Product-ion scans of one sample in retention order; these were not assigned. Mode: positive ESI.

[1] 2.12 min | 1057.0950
79.922 = 294; 136.070 = 1000; 137.081 = 274; 441.935 = 170; 443.341 = 235; 619.756 = 235; 630.715 = 52; 650.776 = 216; 678.643 = 203; 722.676 = 235; 748.015 = 248; 781.839 = 170; 879.989 = 98; 880.072 = 85; 888.921 = 131; 942.910 = 163; 944.002 = 1000; 944.127 = 157; 944.170 = 46; 945.012 = 229; 945.393 = 72; 945.938 = 190; 945.993 = 157; 964.002 = 177

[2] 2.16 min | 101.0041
90.503 = 1000

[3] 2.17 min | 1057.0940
50.050 = 198; 114.099 = 243; 136.075 = 1000; 137.050 = 198; 282.279 = 72; 699.136 = 90; 775.652 = 185; 782.875 = 203; 786.761 = 135; 902.000 = 149; 904.620 = 104; 911.661 = 104; 943.977 = 739; 944.116 = 185; 944.973 = 59; 945.010 = 149; 945.344 = 77; 946.029 = 104; 947.187 = 59; 949.620 = 99; 950.620 = 99; 954.718 = 86; 1007.946 = 95; 1010.552 = 108; 1021.533 = 140

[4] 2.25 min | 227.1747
114.088 = 1000; 114.952 = 181; 115.090 = 319; 115.865 = 88; 126.959 = 214; 128.958 = 143; 137.972 = 291; 138.968 = 439; 149.985 = 357; 163.080 = 66; 168.947 = 286; 169.022 = 55; 170.935 = 236; 178.910 = 198; 184.980 = 220; 188.956 = 275; 220.052 = 335

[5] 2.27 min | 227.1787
107.964 = 361; 114.091 = 1000; 114.136 = 324; 128.967 = 435; 132.902 = 278; 133.974 = 463; 145.935 = 250; 157.966 = 324; 184.058 = 352

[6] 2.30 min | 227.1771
114.092 = 1000; 114.125 = 49; 115.092 = 329; 118.948 = 259; 147.906 = 273; 174.945 = 224; 211.886 = 196

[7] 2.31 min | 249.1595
122.090 = 325; 136.074 = 1000; 156.987 = 444; 168.924 = 238; 217.966 = 206

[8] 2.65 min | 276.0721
110.912 = 344; 117.067 = 370; 118.061 = 462; 119.072 = 479; 141.023 = 193; 167.076 = 748; 194.104 = 311; 216.941 = 386; 225.853 = 437; 230.073 = 1000; 231.078 = 361; 231.235 = 143; 232.075 = 370; 252.967 = 260

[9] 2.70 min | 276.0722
107.085 = 160; 150.949 = 240; 167.069 = 423; 169.028 = 57; 180.080 = 229; 181.087 = 326; 183.907 = 143; 198.087 = 297; 201.023 = 223; 201.867 = 154; 204.045 = 269; 205.954 = 166; 230.073 = 1000; 231.071 = 166; 231.077 = 137; 232.063 = 354; 232.086 = 86; 233.068 = 206; 236.900 = 320; 259.127 = 240; 260.940 = 40; 271.274 = 154

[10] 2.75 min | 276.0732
99.880 = 291; 118.067 = 308; 125.011 = 342; 126.979 = 350; 147.086 = 453; 149.021 = 188; 150.915 = 222; 166.951 = 504; 167.069 = 649; 168.073 = 282; 180.076 = 402; 181.084 = 350; 186.943 = 718; 194.096 = 273; 195.098 = 453; 198.932 = 376; 200.938 = 333; 202.043 = 402; 208.812 = 359; 215.044 = 308; 216.933 = 308; 218.061 = 376; 229.062 = 256; 230.072 = 1000; 231.084 = 333; 232.074 = 649; 233.065 = 308; 234.964 = 265

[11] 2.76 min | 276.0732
47.020 = 116; 76.919 = 142; 116.863 = 174; 117.097 = 106; 118.063 = 152; 125.012 = 132; 133.934 = 190; 152.956 = 203; 161.010 = 148; 167.037 = 155; 167.072 = 1000; 167.917 = 135; 168.078 = 145; 180.073 = 248; 186.937 = 174; 187.038 = 142; 194.099 = 206; 195.101 = 116; 201.032 = 277; 202.038 = 200; 204.138 = 135; 205.039 = 152; 229.239 = 155; 229.960 = 171; 230.070 = 522; 231.072 = 123; 232.069 = 126; 234.958 = 129

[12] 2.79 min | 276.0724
118.056 = 220; 118.082 = 220; 158.091 = 131; 160.970 = 208; 166.066 = 249; 167.069 = 608; 168.073 = 204; 170.082 = 237; 192.082 = 180; 192.872 = 61; 193.082 = 90; 193.846 = 37; 194.093 = 184; 202.033 = 171; 203.032 = 167; 204.044 = 118; 205.035 = 224; 216.040 = 139; 217.103 = 147; 230.072 = 1000; 232.068 = 208; 232.111 = 78; 233.064 = 155; 234.952 = 155; 260.088 = 163

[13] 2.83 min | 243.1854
53.960 = 127; 65.957 = 136; 95.080 = 171; 102.093 = 1000; 102.922 = 48; 103.096 = 171; 107.972 = 189; 111.958 = 57; 117.055 = 184; 121.063 = 224; 123.095 = 202; 123.116 = 443; 124.124 = 246; 128.109 = 377; 131.082 = 219; 138.968 = 180; 156.920 = 171; 167.077 = 193; 169.082 = 211; 193.949 = 162; 199.895 = 145; 204.944 = 158; 231.096 = 193

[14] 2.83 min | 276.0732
58.931 = 134; 83.057 = 201; 117.031 = 179; 117.057 = 183; 118.907 = 170; 127.015 = 161; 139.052 = 152; 142.878 = 228; 152.047 = 161; 153.183 = 179; 164.203 = 156; 167.070 = 879; 168.082 = 170; 176.012 = 223; 180.079 = 362; 181.079 = 134; 193.088 = 188; 194.097 = 308; 195.109 = 295; 202.025 = 170; 202.031 = 130; 202.040 = 165; 204.030 = 170; 228.050 = 134; 230.074 = 1000; 231.071 = 353; 232.071 = 165; 233.071 = 210

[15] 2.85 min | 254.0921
58.963 = 163; 75.939 = 196; 96.005 = 319; 109.891 = 137; 113.034 = 1000; 114.037 = 104; 146.093 = 156; 186.018 = 141; 197.016 = 130; 198.930 = 104; 216.942 = 189; 251.923 = 96

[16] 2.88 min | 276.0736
105.049 = 126; 111.996 = 124; 115.056 = 124; 117.059 = 116; 118.067 = 118; 125.010 = 116; 126.023 = 132; 127.019 = 134; 134.080 = 142; 150.981 = 121; 167.072 = 1000; 168.079 = 207; 168.991 = 113; 180.079 = 113; 193.088 = 177; 194.091 = 169; 195.104 = 167; 196.112 = 126; 196.137 = 121; 201.043 = 148; 201.113 = 126; 230.072 = 997; 230.160 = 137; 231.077 = 156; 232.067 = 218; 236.949 = 110; 252.955 = 110; 269.941 = 121

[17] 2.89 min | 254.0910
71.989 = 77; 72.953 = 104; 96.008 = 289; 98.129 = 64; 100.079 = 108; 101.027 = 131; 102.122 = 87; 113.035 = 1000; 123.115 = 77; 124.000 = 79; 126.115 = 62; 138.082 = 62; 142.061 = 89; 143.073 = 81; 169.092 = 96; 171.099 = 67; 185.108 = 102; 198.917 = 77

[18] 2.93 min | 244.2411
82.965 = 109; 83.097 = 85; 91.051 = 55; 98.059 = 90; 98.107 = 87; 100.959 = 129; 102.088 = 87; 105.025 = 44; 114.949 = 79; 115.087 = 288; 116.949 = 83; 128.145 = 452; 129.148 = 100; 135.096 = 120; 145.171 = 94; 151.015 = 96; 151.091 = 48; 158.923 = 65; 164.931 = 133; 171.148 = 1000; 172.151 = 133; 185.980 = 74; 188.229 = 114; 189.082 = 94; 195.919 = 68; 200.915 = 48; 208.929 = 118; 210.070 = 70

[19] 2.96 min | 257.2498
67.053 = 150; 68.083 = 132; 93.068 = 168; 95.085 = 220; 101.951 = 135; 102.091 = 1000; 103.092 = 128; 105.854 = 117; 109.083 = 179; 110.117 = 143; 114.095 = 157; 115.005 = 150; 123.116 = 143; 124.122 = 161; 126.063 = 198; 130.031 = 176; 132.016 = 179; 140.000 = 161; 141.125 = 190; 145.050 = 645; 163.958 = 165; 171.078 = 128; 179.987 = 183; 184.101 = 190; 186.060 = 190; 202.109 = 234; 207.883 = 125; 212.146 = 117

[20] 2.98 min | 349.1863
107.966 = 205; 153.942 = 107; 156.990 = 191; 157.974 = 158; 227.138 = 121; 235.093 = 172; 269.964 = 153; 309.217 = 112; 349.182 = 1000

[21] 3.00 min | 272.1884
94.079 = 69; 112.057 = 73; 118.057 = 88; 119.070 = 79; 120.006 = 90; 120.954 = 78; 123.122 = 93; 125.014 = 90; 127.914 = 59; 136.978 = 79; 156.141 = 105; 166.060 = 88; 167.036 = 60; 167.070 = 396; 168.095 = 86; 180.081 = 88; 191.782 = 97; 192.969 = 74; 193.081 = 86; 194.093 = 86; 195.950 = 71; 201.035 = 145; 202.037 = 98; 202.102 = 79; 215.146 = 59; 228.057 = 74; 230.072 = 1000; 231.066 = 59

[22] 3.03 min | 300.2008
55.922 = 362; 90.115 = 241; 98.064 = 340; 99.047 = 376; 111.063 = 199; 116.105 = 397; 124.122 = 220; 127.037 = 291; 128.109 = 333; 133.983 = 326; 136.053 = 262; 141.144 = 262; 142.125 = 241; 143.094 = 362; 145.046 = 901; 159.026 = 347; 159.066 = 192; 169.097 = 206; 171.099 = 291; 180.073 = 248; 181.076 = 262; 188.084 = 362; 202.106 = 1000; 212.049 = 652; 216.125 = 362; 227.133 = 390; 228.123 = 426; 245.140 = 248

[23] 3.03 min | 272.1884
49.938 = 81; 91.980 = 63; 98.996 = 78; 99.989 = 65; 102.090 = 103; 123.119 = 63; 125.019 = 103; 126.128 = 83; 139.052 = 69; 166.070 = 80; 166.987 = 61; 167.070 = 671; 168.087 = 80; 171.060 = 67; 180.081 = 139; 188.937 = 83; 194.095 = 184; 195.098 = 63; 201.030 = 63; 201.991 = 74; 202.036 = 67; 202.110 = 87; 215.041 = 70; 229.079 = 69; 230.072 = 1000; 231.072 = 78; 255.983 = 67; 257.137 = 83

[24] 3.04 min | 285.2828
64.983 = 111; 69.995 = 126; 76.884 = 123; 99.045 = 387; 100.045 = 111; 102.029 = 129; 102.089 = 123; 109.100 = 129; 123.117 = 528; 124.118 = 120; 126.056 = 129; 128.107 = 164; 138.986 = 106; 140.995 = 132; 143.090 = 117; 145.050 = 1000; 146.060 = 123; 146.117 = 120; 146.944 = 106; 156.970 = 141; 162.072 = 126; 166.160 = 147; 171.083 = 111; 202.076 = 123; 202.104 = 654; 203.109 = 208; 213.997 = 144; 241.906 = 106

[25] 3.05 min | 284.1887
62.030 = 88; 99.044 = 157; 101.021 = 79; 102.092 = 118; 102.934 = 79; 119.921 = 124; 120.897 = 97; 121.107 = 142; 123.119 = 251; 126.059 = 115; 128.112 = 160; 129.114 = 151; 138.998 = 79; 139.995 = 124; 144.065 = 118; 145.048 = 1000; 146.048 = 88; 164.977 = 109; 169.100 = 127; 173.036 = 88; 173.054 = 118; 180.891 = 133; 183.112 = 100; 202.105 = 354; 203.124 = 127; 228.108 = 97; 228.132 = 115; 235.016 = 133

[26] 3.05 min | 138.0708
113.039 = 824; 114.021 = 863; 115.052 = 608; 117.072 = 1000; 121.081 = 647; 125.008 = 726; 125.031 = 921; 126.045 = 882

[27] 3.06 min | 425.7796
64.994 = 189; 68.021 = 142; 101.029 = 171; 102.086 = 164; 115.063 = 199; 123.116 = 217; 143.090 = 128; 145.048 = 271; 151.076 = 142; 162.078 = 185; 184.139 = 164; 197.141 = 189; 200.061 = 149; 202.108 = 1000; 227.132 = 164; 228.126 = 334; 233.104 = 114; 242.870 = 114; 270.982 = 228; 271.165 = 153; 284.185 = 249; 285.182 = 448; 297.675 = 203; 311.204 = 146; 324.213 = 157; 330.030 = 153; 367.262 = 128; 387.199 = 139

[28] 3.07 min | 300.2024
90.947 = 115; 99.042 = 286; 102.093 = 1000; 103.092 = 230; 115.040 = 171; 116.108 = 119; 117.130 = 115; 121.101 = 173; 123.117 = 766; 123.142 = 110; 124.123 = 216; 128.106 = 266; 134.103 = 144; 135.042 = 117; 136.134 = 117; 144.065 = 137; 145.049 = 651; 150.085 = 110; 159.071 = 234; 161.106 = 106; 181.095 = 104; 202.107 = 901; 204.002 = 104; 204.167 = 113; 216.122 = 387; 228.124 = 155; 261.892 = 119; 267.911 = 113

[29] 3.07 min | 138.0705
82.879 = 1000; 99.006 = 639; 102.001 = 558; 125.013 = 836; 126.045 = 853

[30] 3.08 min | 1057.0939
62.031 = 284; 122.077 = 187; 175.034 = 264; 381.005 = 239; 446.903 = 58; 467.775 = 142; 538.608 = 52; 548.067 = 135; 574.762 = 77; 600.096 = 355; 743.765 = 123; 776.235 = 258; 796.523 = 32; 816.811 = 71; 823.354 = 174; 873.584 = 232; 900.418 = 200; 943.956 = 316; 944.000 = 1000; 1054.720 = 232

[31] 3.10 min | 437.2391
55.980 = 784; 80.932 = 529; 101.945 = 157; 102.948 = 980; 162.973 = 1000; 195.187 = 784; 196.882 = 666; 212.245 = 529; 221.060 = 451; 252.995 = 255; 283.002 = 490; 296.218 = 706; 303.012 = 843; 314.203 = 745; 360.863 = 843; 377.200 = 666; 380.302 = 686; 423.835 = 392

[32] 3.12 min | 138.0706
44.953 = 784; 51.070 = 1000; 58.893 = 529; 113.893 = 921; 115.054 = 941; 123.040 = 647; 125.008 = 608; 127.012 = 647; 135.886 = 510

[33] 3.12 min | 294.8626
85.085 = 146; 94.965 = 161; 95.088 = 206; 95.116 = 195; 99.044 = 356; 102.091 = 708; 115.041 = 229; 115.058 = 180; 120.993 = 146; 123.115 = 382; 143.092 = 206; 143.948 = 146; 144.060 = 165; 145.050 = 1000; 159.064 = 169; 160.069 = 214; 170.085 = 139; 177.110 = 154; 193.135 = 187; 202.104 = 494; 203.113 = 221; 216.120 = 281; 217.203 = 169; 227.141 = 146; 228.117 = 154; 229.126 = 146; 253.141 = 169; 284.182 = 146

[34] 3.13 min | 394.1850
98.099 = 153; 98.917 = 250; 110.090 = 198; 122.027 = 169; 122.941 = 125; 130.061 = 173; 134.063 = 194; 145.017 = 246; 147.002 = 165; 152.060 = 177; 154.098 = 153; 157.949 = 185; 158.060 = 706; 159.062 = 238; 208.133 = 181; 219.114 = 1000; 220.126 = 185; 221.110 = 141; 221.779 = 121; 224.947 = 214; 231.060 = 121; 232.014 = 129; 283.166 = 149; 295.889 = 125; 304.903 = 137; 350.160 = 105; 354.895 = 121; 385.279 = 202

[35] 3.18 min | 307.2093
44.925 = 198; 99.043 = 376; 101.021 = 182; 101.933 = 194; 102.087 = 174; 105.025 = 248; 109.096 = 198; 110.102 = 217; 115.038 = 198; 116.108 = 744; 117.113 = 190; 123.118 = 422; 124.120 = 229; 142.120 = 329; 145.049 = 1000; 146.055 = 171; 159.065 = 612; 184.166 = 198; 188.101 = 186; 198.188 = 198; 202.106 = 465; 203.107 = 407; 216.118 = 426; 217.121 = 182; 222.979 = 190; 228.124 = 174; 237.181 = 186; 242.136 = 275

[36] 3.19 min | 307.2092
73.074 = 246; 77.921 = 229; 82.903 = 371; 95.088 = 257; 96.958 = 257; 99.044 = 560; 101.021 = 263; 102.088 = 303; 106.119 = 303; 115.044 = 286; 116.107 = 771; 123.116 = 486; 137.067 = 257; 142.137 = 274; 145.047 = 223; 159.066 = 463; 162.080 = 332; 165.161 = 286; 169.098 = 257; 179.153 = 286; 196.979 = 274; 202.105 = 1000; 216.105 = 263; 216.132 = 297; 216.857 = 286; 228.126 = 274; 240.016 = 263; 296.869 = 269

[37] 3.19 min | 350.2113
95.085 = 297; 99.048 = 310; 115.033 = 317; 115.065 = 414; 123.062 = 241; 123.119 = 697; 134.973 = 228; 140.146 = 186; 141.144 = 269; 143.095 = 255; 145.048 = 490; 146.055 = 228; 156.101 = 262; 159.068 = 621; 184.099 = 372; 191.083 = 386; 202.108 = 1000; 203.116 = 386; 203.153 = 186; 204.113 = 276; 204.944 = 145; 216.121 = 400; 218.152 = 269; 245.149 = 283; 317.926 = 193; 324.215 = 352; 341.239 = 186; 348.216 = 269

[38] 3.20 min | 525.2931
102.088 = 260; 111.944 = 193; 123.113 = 282; 136.069 = 72; 198.898 = 116; 216.895 = 110; 243.001 = 94; 266.922 = 127; 296.098 = 370; 349.003 = 243; 356.995 = 149; 376.211 = 188; 408.702 = 315; 412.861 = 188; 412.893 = 116; 413.253 = 166; 434.772 = 287; 469.852 = 171; 522.940 = 149; 525.290 = 1000

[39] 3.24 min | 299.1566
96.115 = 90; 99.044 = 217; 101.025 = 95; 102.090 = 76; 105.033 = 88; 110.100 = 83; 115.040 = 83; 116.105 = 101; 123.119 = 219; 129.067 = 87; 133.104 = 85; 135.043 = 1000; 145.052 = 81; 159.063 = 136; 162.928 = 78; 165.110 = 76; 168.930 = 76; 180.082 = 157; 180.865 = 92; 184.975 = 88; 196.078 = 101; 197.033 = 85; 202.102 = 154; 212.043 = 156; 213.058 = 94; 228.118 = 78; 247.129 = 80; 255.156 = 80

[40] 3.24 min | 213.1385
110.031 = 626; 118.046 = 663; 119.040 = 699; 131.037 = 650; 133.045 = 1000; 140.056 = 626; 148.053 = 711; 156.069 = 711; 166.122 = 807; 170.044 = 566; 170.098 = 554; 191.066 = 626; 193.074 = 590; 208.082 = 626

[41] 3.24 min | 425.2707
100.109 = 45; 128.004 = 46; 128.143 = 225; 129.143 = 108; 139.003 = 44; 184.788 = 46; 187.011 = 51; 225.082 = 51; 258.115 = 50; 258.138 = 55; 279.160 = 61; 294.131 = 249; 295.129 = 100; 296.138 = 52; 299.130 = 50; 308.154 = 57; 310.131 = 171; 311.122 = 64; 316.023 = 52; 322.126 = 121; 336.151 = 53; 337.153 = 88; 349.845 = 45; 352.103 = 51; 352.176 = 1000; 353.180 = 195; 354.180 = 103; 380.198 = 47

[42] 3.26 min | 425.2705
128.142 = 158; 129.146 = 45; 294.133 = 238; 295.136 = 66; 310.128 = 112; 311.133 = 31; 322.130 = 63; 336.145 = 52; 337.151 = 108; 338.155 = 41; 352.175 = 1000; 353.176 = 232; 354.179 = 33

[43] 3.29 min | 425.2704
114.907 = 32; 128.141 = 184; 145.049 = 32; 266.132 = 38; 294.134 = 275; 295.133 = 39; 308.145 = 40; 310.129 = 164; 311.130 = 31; 336.142 = 47; 337.151 = 88; 338.164 = 38; 352.176 = 1000; 353.180 = 172

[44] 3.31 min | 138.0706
45.909 = 219; 50.013 = 263; 98.999 = 268; 106.061 = 239; 115.987 = 239; 117.061 = 219; 118.066 = 219; 118.862 = 200; 119.066 = 205; 125.016 = 1000

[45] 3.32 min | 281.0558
60.047 = 222; 81.916 = 205; 96.082 = 192; 109.117 = 154; 112.072 = 81; 129.021 = 188; 132.078 = 192; 135.056 = 214; 138.993 = 1000; 140.002 = 154; 145.046 = 150; 156.020 = 145; 168.074 = 350; 174.048 = 150; 187.008 = 167; 201.045 = 205; 202.037 = 197; 203.052 = 137; 210.065 = 184; 221.848 = 145; 232.060 = 162; 233.073 = 291; 234.085 = 316; 244.934 = 150; 252.164 = 150; 273.879 = 145

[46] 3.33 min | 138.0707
61.010 = 318; 74.971 = 377; 75.887 = 370; 90.046 = 597; 98.017 = 331; 99.098 = 370; 106.065 = 357; 112.904 = 383; 115.054 = 1000; 116.067 = 578; 117.053 = 312; 117.070 = 351; 118.066 = 941; 125.015 = 656; 126.020 = 383; 127.015 = 656; 135.821 = 344

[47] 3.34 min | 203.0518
73.908 = 53; 73.997 = 66; 100.009 = 44; 106.990 = 55; 108.867 = 43; 115.963 = 85; 125.016 = 86; 126.021 = 47; 128.046 = 43; 138.996 = 56; 139.051 = 109; 140.053 = 80; 142.058 = 52; 154.063 = 53; 165.051 = 57; 166.066 = 141; 166.794 = 33; 167.072 = 1000; 167.126 = 60; 168.078 = 373; 169.079 = 49; 181.990 = 76; 182.084 = 40; 194.096 = 50; 201.031 = 37

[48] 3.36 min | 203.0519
44.963 = 32; 125.017 = 72; 140.062 = 61; 166.068 = 175; 167.072 = 1000; 168.077 = 213; 169.082 = 31; 190.071 = 33; 203.050 = 43

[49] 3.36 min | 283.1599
45.074 = 50; 64.987 = 54; 77.987 = 55; 91.906 = 74; 98.090 = 49; 107.132 = 53; 111.004 = 99; 112.997 = 65; 113.018 = 60; 127.006 = 72; 128.143 = 65; 129.146 = 50; 138.993 = 1000; 139.994 = 50; 140.991 = 594; 141.997 = 114; 145.992 = 51; 156.022 = 51; 158.004 = 51; 165.069 = 58; 168.018 = 72; 202.099 = 50; 205.043 = 64; 210.071 = 112; 211.070 = 54; 212.061 = 93; 221.107 = 58

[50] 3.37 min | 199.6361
56.915 = 217; 64.922 = 247; 103.070 = 232; 109.004 = 237; 116.932 = 247; 130.022 = 268; 136.025 = 201; 139.057 = 237; 165.094 = 294; 166.014 = 273; 166.073 = 325; 167.072 = 1000; 168.076 = 546; 170.066 = 217; 174.987 = 211; 175.032 = 201; 178.062 = 268; 179.067 = 160; 180.068 = 211; 180.086 = 299; 181.089 = 258; 183.034 = 273; 186.048 = 222; 191.934 = 165; 193.085 = 227

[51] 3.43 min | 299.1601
56.898 = 81; 62.893 = 84; 91.074 = 86; 93.070 = 138; 99.100 = 75; 100.108 = 120; 108.080 = 68; 121.050 = 67; 122.051 = 68; 124.110 = 75; 130.061 = 68; 138.991 = 70; 140.042 = 68; 152.012 = 67; 152.141 = 1000; 153.146 = 175; 168.069 = 73; 179.073 = 102; 179.097 = 71; 180.076 = 135; 181.086 = 84; 199.048 = 107; 201.039 = 67; 212.049 = 189; 213.057 = 96; 234.071 = 68; 243.976 = 78; 261.075 = 71

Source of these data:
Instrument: maXis
Study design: A library of known pharmacologically active compounds was pooled by plate row and analysed by LC-MS/MS to build reference spectra for a spectral library. Each run holds a pool of compounds from one library stock plate, with no biological comparison.
Preparation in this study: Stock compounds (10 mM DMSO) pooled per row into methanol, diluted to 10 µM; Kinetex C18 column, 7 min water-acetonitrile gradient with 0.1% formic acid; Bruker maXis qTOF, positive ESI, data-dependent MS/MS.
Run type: standard
Dose: 10 µM
Extract: methanol
Data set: NIH Pharmacologically Active Library
MassIVE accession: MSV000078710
